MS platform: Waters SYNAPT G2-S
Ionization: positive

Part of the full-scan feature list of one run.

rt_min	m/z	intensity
12.18	178.097	2.2e2
12.18	730.676	2.1e2
12.23	279.192	5.7e2
12.23	421.226	4.1e2
12.23	810.735	3.8e2
12.23	163.123	3.2e2
12.23	224.030	2.3e2
12.23	787.670	2.1e2
12.23	241.104	1.9e2
12.23	589.518	1.7e2
12.23	717.560	1.7e2
12.23	180.101	1.4e2
12.31	354.285	5.6e2
12.31	144.081	4.9e2
12.31	285.205	3.8e2
12.31	221.163	3.6e2
12.31	762.741	2.5e2
12.31	280.098	2.2e2
12.31	361.241	1.9e2
12.31	132.081	1.6e2
12.31	122.072	1.6e2
12.37	355.152	8.6e2
12.37	191.105	3.3e2
12.37	305.157	3.0e2
12.37	338.110	1.6e2
12.45	784.726	2.0e3
12.45	123.092	1.2e3
12.45	179.064	1.1e3
12.45	125.108	5.0e2
12.45	139.098	3.8e2
12.45	241.177	3.2e2
12.45	171.063	2.9e2
12.45	351.097	2.9e2
12.45	242.847	2.8e2
12.45	327.249	2.1e2
12.45	192.136	2.0e2
12.45	295.188	1.8e2
12.50	521.380	2.1e3
12.50	685.201	2.0e3
12.50	757.704	4.2e2
12.50	176.117	3.2e2
12.50	161.107	2.9e2
12.50	178.134	2.7e2
12.50	838.778	2.4e2
12.50	586.326	2.3e2
12.50	179.128	2.0e2
12.58	810.756	7.4e2
12.58	625.028	4.8e2
12.58	299.110	4.5e2
12.58	593.690	4.1e2
12.58	277.178	3.5e2
12.58	150.092	3.0e2
12.58	659.015	3.0e2
12.58	291.160	2.7e2
12.58	225.109	2.6e2
12.58	811.739	2.3e2
12.58	126.078	2.0e2
12.58	302.142	1.9e2
12.64	643.999	7.5e2
12.64	629.323	6.8e2
12.64	658.673	6.6e2
12.64	608.368	6.5e2
12.64	634.647	5.9e2
12.64	639.375	5.4e2
12.64	595.681	5.1e2
12.64	610.021	4.8e2
12.64	594.358	3.2e2
12.64	265.141	2.6e2
12.64	603.532	1.9e2
12.70	580.668	1.1e3
12.70	599.973	1.1e3
12.70	595.344	1.0e3
12.70	551.650	7.0e2
12.70	585.298	6.9e2
12.70	614.649	6.3e2
12.70	579.017	4.8e2
12.70	166.085	3.2e2
12.70	761.728	3.2e2
12.70	103.076	3.1e2
12.70	130.159	2.8e2
12.70	369.296	2.7e2
12.70	161.019	2.4e2
12.70	207.098	2.2e2
12.70	326.378	2.0e2
12.77	551.320	1.4e3
12.77	565.994	1.3e3
12.77	570.624	1.2e3
12.77	564.345	9.6e2
12.77	522.307	7.2e2
12.77	745.594	6.7e2
12.77	549.668	6.3e2
12.77	521.966	6.1e2
12.77	534.991	5.1e2
12.77	661.896	4.4e2
12.77	793.471	3.6e2
12.77	822.433	3.3e2
12.77	343.171	3.2e2
12.77	556.642	3.0e2
12.77	262.112	2.9e2
12.77	561.268	2.7e2
